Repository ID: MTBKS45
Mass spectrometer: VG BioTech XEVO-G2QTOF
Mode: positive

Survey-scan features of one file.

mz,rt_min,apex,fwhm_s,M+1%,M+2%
301.106,0.95,5.4e2,1,-,-
191.102,0.95,5.0e2,2,-,-
626.126,0.95,4.8e2,1,-,-
394.119,0.95,4.2e2,2,-,-
315.124,0.95,3.1e2,1,-,-
372.115,0.95,3.0e2,2,-,-
323.072,0.95,2.7e2,2,-,-
313.126,0.95,6.0e2,1,-,-
587.175,0.95,3.0e2,1,-,-
177.061,0.95,2.7e2,2,-,-
348.071,0.96,3.4e2,1,-,-
394.126,0.96,3.3e2,2,-,-
431.069,0.96,3.2e2,1,-,-
205.086,0.96,2.9e2,2,-,-
197.046,0.96,4.4e2,1,-,-
325.078,0.96,4.3e2,1,-,-
250.012,0.96,3.2e2,1,-,-
473.162,0.96,4.8e2,1,-,-
382.084,0.96,3.8e2,1,-,-
866.121,0.96,3.0e2,1,-,-
408.121,0.96,2.7e2,1,-,-
539.140,0.97,5.4e2,1,-,-
199.062,0.97,3.3e2,2,-,-
612.176,0.97,2.7e2,1,-,-
250.016,0.97,5.1e2,1,-,-
383.071,0.97,3.2e2,1,-,-
591.085,0.97,3.0e2,1,-,-
136.079,0.97,2.9e2,1,-,-
256.084,0.97,4.6e2,2,-,-
664.108,0.97,4.4e2,1,-,-
130.032,0.97,3.6e2,2,-,-
214.056,0.97,2.7e2,1,-,-
148.062,0.97,6.6e2,2,-,-
327.121,0.97,5.8e2,1,-,-
128.050,0.97,5.1e2,1,-,-
132.048,0.97,5.1e2,1,-,-
397.064,0.97,4.5e2,1,-,-
203.151,0.97,5.1e2,4,-,-
308.087,0.97,4.7e2,1,-,-
344.120,0.97,2.6e2,3,-,-
124.037,0.98,4.0e2,1,-,-
115.038,0.98,3.0e2,2,-,-
325.072,0.98,3.0e2,1,31,-
913.070,0.98,2.6e2,1,-,-
129.055,0.98,2.6e2,1,-,-
276.004,0.98,4.8e2,1,-,-
478.000,0.98,4.3e2,2,-,-
246.058,0.98,2.8e2,2,-,-
204.086,0.98,2.7e2,2,-,-
576.127,0.98,5.7e2,0,-,-
555.140,0.98,5.5e2,1,-,-
438.057,0.98,5.0e2,2,-,-
157.014,0.98,4.1e2,2,-,-
313.153,0.98,2.7e2,1,-,-
438.046,0.98,4.2e2,1,-,-
145.051,0.98,4.2e2,2,-,-
584.131,0.98,3.8e2,1,-,-
118.032,0.98,3.7e2,2,-,-
527.186,0.98,2.7e2,0,-,-
127.039,0.98,6.2e2,3,-,-
478.008,0.98,5.1e2,3,-,-
132.051,0.98,4.5e2,1,-,-
129.019,0.98,4.3e2,2,-,-
337.090,0.98,4.0e2,1,-,-
372.114,0.98,3.5e2,1,-,-
279.045,0.98,3.2e2,1,-,-
383.080,0.98,4.6e2,3,-,-
591.113,0.98,3.3e2,2,-,-
671.076,0.98,2.8e2,1,-,-
325.109,0.98,2.8e2,1,-,-
250.014,0.99,6.5e2,1,-,-
128.053,0.99,4.7e2,1,-,-
148.059,0.99,4.5e2,2,-,-
360.105,0.99,4.3e2,1,-,-
664.117,0.99,4.2e2,3,29,-
184.071,0.99,3.8e2,1,-,-
261.037,0.99,4.4e2,2,-,-
348.066,0.99,3.3e2,1,-,-
372.124,0.99,3.6e2,1,-,-
174.076,0.99,2.9e2,2,-,-
323.073,0.99,2.8e2,1,-,-
584.117,0.99,3.2e2,1,-,-
503.144,0.99,5.2e2,1,-,-
131.036,0.99,4.0e2,1,-,-
554.150,0.99,3.1e2,0,-,-
745.127,0.99,2.7e2,2,-,-
555.160,0.99,2.7e2,1,-,-
462.001,1.00,3.5e2,1,-,-
745.139,1.00,3.1e2,2,-,-
198.039,1.00,5.4e2,1,-,-
189.038,1.00,3.5e2,3,-,-
169.037,1.00,2.9e2,1,-,-
348.069,1.00,2.9e2,1,-,-
360.093,1.00,6.5e2,1,-,-
117.075,1.00,3.6e2,2,-,-
397.065,1.00,3.3e2,1,-,-
129.015,1.00,2.7e2,1,-,-
313.141,1.00,5.6e2,2,-,-
141.020,1.00,5.4e2,1,-,-
157.015,1.01,4.1e2,1,-,-
145.048,1.01,2.7e2,2,-,-
555.138,1.01,3.6e2,1,-,-
184.074,1.01,3.3e2,4,-,-
503.149,1.01,5.8e2,2,46,25
175.021,1.01,2.7e2,1,-,-
382.043,1.01,3.3e2,1,-,-
383.088,1.02,3.3e2,1,-,-
236.017,1.02,5.6e2,1,-,-
182.034,1.02,3.4e2,1,-,-
148.063,1.02,3.1e2,0,-,-
263.087,1.02,5.8e2,1,-,-
460.207,1.02,3.0e2,1,-,-
344.085,1.02,3.2e2,1,-,-
235.023,1.02,3.1e2,1,-,-
382.036,1.03,2.6e2,3,-,-
391.115,1.04,4.9e2,2,-,-
162.022,1.04,2.9e2,2,-,-
396.052,1.06,4.9e2,1,-,-
230.991,1.06,4.2e2,1,-,-
184.076,1.06,3.2e2,2,-,-
172.979,1.07,3.0e2,4,-,-
263.084,1.07,6.0e2,1,-,-
310.091,1.07,5.4e2,4,-,-
198.066,1.07,4.5e2,0,-,-
358.103,1.07,4.0e2,2,-,-
230.989,1.08,4.7e2,1,-,-
189.036,1.09,2.9e2,2,-,-
346.040,1.09,2.8e2,1,-,-
233.057,1.10,3.6e2,1,-,-
162.022,1.10,2.7e2,1,-,-
234.017,1.10,6.6e2,1,-,-
263.013,1.11,3.7e2,1,-,-
234.025,1.11,3.1e2,1,-,-
169.037,1.11,2.7e2,1,-,-
133.062,1.11,3.4e2,2,-,-
381.080,1.11,4.6e2,1,33,-
175.024,1.12,5.0e2,9,-,-
233.061,1.13,2.9e2,3,-,-
230.992,1.13,4.3e2,4,-,-
172.974,1.13,2.9e2,1,-,-
235.096,1.14,2.7e2,1,-,-
158.959,1.14,2.7e2,2,-,-
310.092,1.14,4.6e2,2,-,-
157.015,1.14,3.4e2,1,-,-
184.076,1.14,2.8e2,1,-,-
157.013,1.16,3.8e2,3,-,-
133.058,1.16,3.2e2,4,-,-
143.032,1.16,2.8e2,1,-,-
309.091,1.17,6.0e2,2,-,-
189.038,1.18,2.7e2,1,-,-
233.060,1.18,3.4e2,2,-,-
196.045,1.18,4.1e2,4,-,-
310.091,1.18,3.7e2,2,-,-
113.962,1.18,2.7e2,1,-,-
179.045,1.18,3.3e2,1,-,-
263.085,1.19,6.3e2,1,-,-
162.022,1.19,3.1e2,1,-,-
212.059,1.19,5.1e2,1,-,-
158.961,1.19,4.8e2,1,-,-
189.042,1.21,2.8e2,1,-,-
263.016,1.21,3.8e2,2,-,-
169.032,1.21,3.4e2,1,-,-
358.100,1.21,2.8e2,2,-,-
158.963,1.22,4.4e2,1,-,-
212.064,1.22,4.2e2,1,-,-
196.044,1.22,4.4e2,1,-,-
230.988,1.22,3.1e2,1,-,-
193.928,1.23,2.7e2,1,-,-
157.012,1.23,3.6e2,4,-,-
310.087,1.23,3.4e2,2,-,-
230.992,1.23,3.8e2,1,-,-
131.034,1.24,5.8e2,6,-,-
251.070,1.24,3.0e2,2,-,-
177.039,1.25,5.9e2,4,-,-
175.026,1.25,4.9e2,1,-,-
141.018,1.25,5.7e2,3,-,-
189.038,1.25,2.8e2,1,-,-
179.048,1.26,6.0e2,5,-,-
230.989,1.26,2.8e2,2,-,-
158.963,1.27,4.3e2,2,-,-
310.083,1.27,2.7e2,2,-,-
130.050,1.28,5.3e2,5,-,-
263.082,1.29,3.8e2,1,22,-
141.956,1.29,5.5e2,1,-,-
147.076,1.29,3.5e2,2,-,-
175.024,1.29,3.3e2,1,-,-
196.047,1.30,4.0e2,1,-,-
250.014,1.31,3.3e2,2,-,-
196.044,1.32,3.0e2,3,-,-
263.092,1.32,2.8e2,1,-,-
310.088,1.32,2.8e2,1,-,-
186.960,1.34,3.5e2,1,-,-
193.929,1.34,3.8e2,2,-,-
263.089,1.34,4.8e2,4,-,-
196.048,1.34,3.3e2,2,-,-
118.031,1.38,5.4e2,2,-,-
382.041,1.38,3.2e2,1,-,-
303.133,1.38,2.8e2,1,-,-
196.048,1.39,4.3e2,1,-,-
196.045,1.39,4.0e2,1,-,-
382.038,1.39,5.3e2,1,-,-
348.076,1.39,3.4e2,1,-,-
337.090,1.39,2.8e2,1,-,-
130.051,1.40,3.6e2,1,-,-
348.068,1.40,4.1e2,1,-,-
233.064,1.41,2.9e2,1,-,-
147.075,1.41,2.8e2,2,-,-
133.029,1.44,3.8e2,1,-,-
177.036,1.46,2.8e2,1,-,-
310.086,1.47,6.3e2,2,-,-
233.058,1.47,5.5e2,2,-,-
196.066,1.47,5.3e2,1,-,-
196.060,1.48,4.1e2,2,-,-
133.031,1.49,3.9e2,3,-,-
263.086,1.49,4.1e2,1,-,-
180.053,1.49,3.0e2,0,-,-
340.081,1.49,4.1e2,1,-,-
175.119,1.50,5.6e2,6,-,-
180.048,1.50,3.2e2,1,-,-
330.120,1.52,4.0e2,2,-,-
150.060,1.52,3.8e2,1,-,-
180.050,1.52,3.4e2,2,-,-
196.045,1.53,5.9e2,3,-,-
291.066,1.53,3.1e2,1,-,-
130.965,1.53,2.7e2,2,-,-
615.174,1.53,3.8e2,2,-,-
340.077,1.53,3.4e2,1,-,-
330.116,1.54,3.8e2,1,-,-
340.081,1.54,3.5e2,2,-,-
482.107,1.55,3.5e2,1,-,-
168.062,1.55,3.3e2,1,-,-
130.967,1.57,3.6e2,1,-,-
168.066,1.57,3.2e2,1,-,-
130.047,1.57,3.3e2,2,-,-
482.109,1.57,2.9e2,2,-,-
130.049,1.59,4.3e2,3,-,-
263.085,1.59,3.4e2,1,-,-
196.062,1.62,3.0e2,2,-,-
263.088,1.63,3.1e2,2,-,-
196.064,1.64,2.8e2,2,-,-
130.052,1.64,3.6e2,1,-,-
186.956,1.64,3.4e2,9,-,-
411.009,1.65,3.1e2,1,-,-
175.118,1.66,5.5e2,4,-,-
128.951,1.67,2.7e2,1,-,-
186.954,1.67,3.5e2,2,-,-
113.963,1.67,2.7e2,1,-,-
158.005,1.68,2.8e2,0,-,-
196.064,1.69,3.0e2,1,-,-
159.969,1.69,2.7e2,0,-,-
491.977,1.72,4.5e2,1,-,-
664.115,1.72,4.5e2,1,-,-
796.155,1.72,3.3e2,1,-,-
491.970,1.73,5.5e2,1,-,-
412.010,1.73,3.4e2,1,-,-
325.076,1.73,6.1e2,1,22,-
928.006,1.73,4.1e2,1,58,61
276.004,1.73,6.4e2,1,-,-
129.060,1.73,3.9e2,1,-,-
875.095,1.73,5.2e2,1,-,-
398.055,1.73,2.7e2,1,-,-
129.037,1.73,5.1e2,3,-,-
439.060,1.74,3.1e2,1,-,-
797.138,1.74,5.0e2,1,-,-
475.999,1.74,2.9e2,1,-,-
129.056,1.74,3.0e2,1,-,-
229.155,1.74,3.3e2,1,-,-
308.093,1.75,4.4e2,1,-,-
769.183,1.75,3.3e2,1,-,-
325.074,1.75,3.3e2,1,-,-
270.098,1.76,4.2e2,2,-,-
130.966,1.76,3.1e2,2,-,-
186.956,1.77,2.8e2,3,-,-
141.959,1.77,4.3e2,4,-,-
124.038,1.77,3.1e2,1,-,-
619.122,1.77,3.0e2,1,-,-
308.096,1.78,4.9e2,0,-,-
229.155,1.78,3.5e2,1,-,-
198.039,1.78,2.8e2,1,-,-
270.094,1.78,3.5e2,1,-,-
359.098,1.78,3.0e2,1,-,-
312.129,1.78,4.6e2,0,-,-
190.071,1.79,2.8e2,1,-,-
270.100,1.79,4.0e2,1,-,-
277.066,1.79,2.8e2,1,-,-
175.119,1.80,4.6e2,2,-,-
308.087,1.80,4.3e2,2,-,-
147.044,1.80,5.1e2,1,-,-
196.065,1.80,3.3e2,1,-,-
141.961,1.80,4.5e2,2,-,-
307.078,1.80,3.3e2,2,-,-
114.053,1.80,2.6e2,1,-,-
123.044,1.81,4.4e2,2,-,-
358.098,1.81,5.9e2,1,-,-
328.118,1.81,2.9e2,1,-,-
256.997,1.81,3.9e2,1,-,-
210.067,1.81,2.8e2,1,-,-
146.061,1.81,2.8e2,1,-,-
147.047,1.81,4.8e2,1,-,-
277.139,1.82,3.9e2,1,-,-
325.117,1.82,3.1e2,1,-,-
210.059,1.82,3.0e2,2,-,-
175.121,1.82,3.5e2,2,-,-
215.110,1.82,2.9e2,2,-,-
247.058,1.82,6.4e2,2,14,-
307.084,1.82,6.0e2,1,-,-
328.125,1.82,3.2e2,2,-,-
231.084,1.83,5.7e2,2,-,-
196.050,1.83,4.8e2,1,-,-
325.111,1.83,4.3e2,1,-,-
261.040,1.83,3.2e2,2,-,-
166.056,1.83,2.8e2,1,-,-
424.065,1.83,5.4e2,2,-,-
209.104,1.83,2.8e2,1,-,-
196.045,1.83,5.7e2,1,-,-
175.118,1.83,4.1e2,2,-,-
340.109,1.84,4.0e2,0,-,-
319.083,1.84,2.7e2,1,-,-
166.067,1.84,4.2e2,2,-,-
261.035,1.84,3.0e2,1,-,-
414.164,1.84,3.7e2,2,-,-
372.114,1.85,3.4e2,1,-,-
138.091,1.85,5.3e2,2,-,-
141.959,1.86,4.9e2,3,-,-
308.086,1.86,3.4e2,1,-,-
201.041,1.86,4.1e2,2,-,-
158.002,1.86,3.3e2,1,-,-
307.088,1.86,3.8e2,1,-,-
196.063,1.86,2.9e2,2,-,-
175.123,1.87,3.6e2,2,-,-
210.065,1.89,3.6e2,1,-,-
286.091,1.89,2.9e2,1,-,-
241.151,1.90,4.1e2,1,-,-
137.062,1.90,2.8e2,1,-,-
175.116,1.90,3.6e2,1,-,-
201.043,1.90,3.7e2,1,-,-
137.065,1.90,3.6e2,1,-,-
201.037,1.92,3.7e2,1,-,-
373.120,1.92,2.8e2,1,-,-
186.956,1.93,3.8e2,1,-,-
160.083,1.93,3.2e2,0,-,-
241.155,1.94,4.5e2,2,-,-
299.116,1.94,3.2e2,1,-,-
160.079,1.94,5.3e2,2,-,-
147.048,1.94,3.6e2,1,-,-
137.063,1.94,3.7e2,2,-,-
467.223,1.94,3.0e2,1,-,-
143.034,1.95,2.8e2,1,-,-
583.169,1.95,2.9e2,2,46,-
137.060,1.95,3.4e2,1,-,-
182.988,1.96,2.9e2,1,-,-
196.064,1.97,3.1e2,1,-,-
175.119,1.97,3.4e2,2,-,-
241.157,1.98,4.3e2,2,-,-
158.005,1.98,3.6e2,2,-,-
186.954,1.98,4.7e2,1,-,-
110.019,2.00,3.2e2,1,-,-
111.019,2.00,3.0e2,1,-,-
130.966,2.00,4.2e2,1,-,-
128.952,2.01,3.4e2,1,-,-
361.144,2.01,3.0e2,1,-,-
444.173,2.01,3.9e2,1,-,-
241.157,2.01,2.9e2,1,-,-
314.179,2.02,4.8e2,1,-,-
229.155,2.02,4.7e2,1,19,-
361.134,2.02,2.8e2,2,-,-
229.161,2.03,3.4e2,1,25,-
444.178,2.03,2.7e2,1,-,-
159.964,2.04,2.7e2,1,-,-
186.957,2.04,5.3e2,2,-,-
147.046,2.04,2.7e2,1,-,-
342.136,2.04,4.2e2,1,-,-
111.019,2.04,4.3e2,1,-,-
195.069,2.05,5.1e2,3,-,-
130.967,2.05,3.7e2,1,-,-
165.058,2.05,2.9e2,1,-,-
286.089,2.06,3.6e2,2,-,-
203.079,2.06,3.3e2,3,-,-
141.959,2.08,5.8e2,3,-,-
221.091,2.08,3.1e2,2,-,-
145.048,2.08,4.4e2,2,-,-
291.084,2.08,4.3e2,3,-,-
175.090,2.08,3.1e2,2,-,-
253.129,2.08,4.7e2,1,-,-
308.096,2.08,3.6e2,1,-,-
279.095,2.08,3.2e2,1,-,-
111.021,2.09,3.5e2,1,-,-
144.049,2.09,3.0e2,1,-,-
141.959,2.10,4.1e2,4,-,-
128.950,2.10,2.8e2,1,-,-
178.127,2.11,2.9e2,2,-,-
308.097,2.11,4.9e2,1,-,-
307.098,2.11,4.3e2,1,-,-
110.021,2.11,3.6e2,1,-,-
286.141,2.12,3.9e2,1,-,-
539.131,2.13,3.7e2,1,-,-
146.062,2.14,4.1e2,2,-,-
286.137,2.15,5.3e2,1,-,-
182.987,2.15,2.9e2,2,-,-
538.129,2.15,4.0e2,1,31,-
